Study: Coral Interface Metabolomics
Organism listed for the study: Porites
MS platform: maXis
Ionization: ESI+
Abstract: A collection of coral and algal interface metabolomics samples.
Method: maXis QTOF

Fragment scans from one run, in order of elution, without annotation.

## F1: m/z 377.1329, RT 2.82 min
  149.056/13
  169.007/12
  185.781/11
  211.081/16
  229.090/11
  248.801/11
  285.083/100
  286.085/27
  362.111/25
  377.131/27

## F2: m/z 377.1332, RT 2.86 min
  211.081/6
  213.093/5
  227.123/4
  257.091/4
  285.084/100
  286.086/13
  317.109/19
  362.109/22
  377.131/12

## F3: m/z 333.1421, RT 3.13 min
  105.022/44
  124.089/7
  149.052/28
  222.930/7
  241.091/100
  242.096/17
  273.118/13
  318.116/22
  319.127/10
  333.143/11

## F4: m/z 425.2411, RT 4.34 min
  105.059/19
  108.068/17
  111.031/16
  233.042/19
  253.172/17
  283.137/100
  284.144/26
  341.181/67
  381.141/18
  425.240/23

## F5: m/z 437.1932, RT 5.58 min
  120.069/7
  160.037/7
  164.927/7
  184.067/8
  199.057/7
  216.758/7
  222.969/7
  303.110/16
  308.169/7
  437.191/100

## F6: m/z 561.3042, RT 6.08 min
  111.023/10
  202.165/12
  281.878/11
  337.100/11
  338.103/10
  356.070/10
  385.145/10
  407.189/11
  453.193/13
  561.300/100

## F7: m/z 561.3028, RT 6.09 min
  96.908/9
  132.077/11
  142.058/8
  149.044/9
  243.279/11
  266.943/11
  283.148/10
  503.321/8
  555.163/8
  561.307/100

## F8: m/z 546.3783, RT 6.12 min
  79.044/10
  93.058/10
  121.091/9
  133.089/10
  184.067/10
  218.139/9
  251.124/9
  337.117/9
  488.457/9
  546.379/100

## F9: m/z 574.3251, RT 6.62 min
  97.094/16
  149.013/23
  184.070/22
  190.991/17
  239.230/37
  240.238/19
  313.271/100
  331.280/21
  371.172/19
  515.314/18

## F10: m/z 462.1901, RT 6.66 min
  77.941/16
  171.063/15
  185.053/16
  187.049/17
  281.118/17
  293.800/15
  347.198/32
  355.223/17
  365.208/100
  366.213/27

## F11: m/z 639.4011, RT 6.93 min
  149.090/11
  233.018/12
  337.105/25
  350.268/12
  396.248/11
  414.109/12
  424.865/11
  485.300/37
  621.395/11
  639.401/100

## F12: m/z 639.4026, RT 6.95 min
  121.089/15
  197.121/16
  209.109/14
  310.761/15
  312.073/16
  386.718/15
  467.292/15
  486.299/24
  621.394/15
  639.403/100
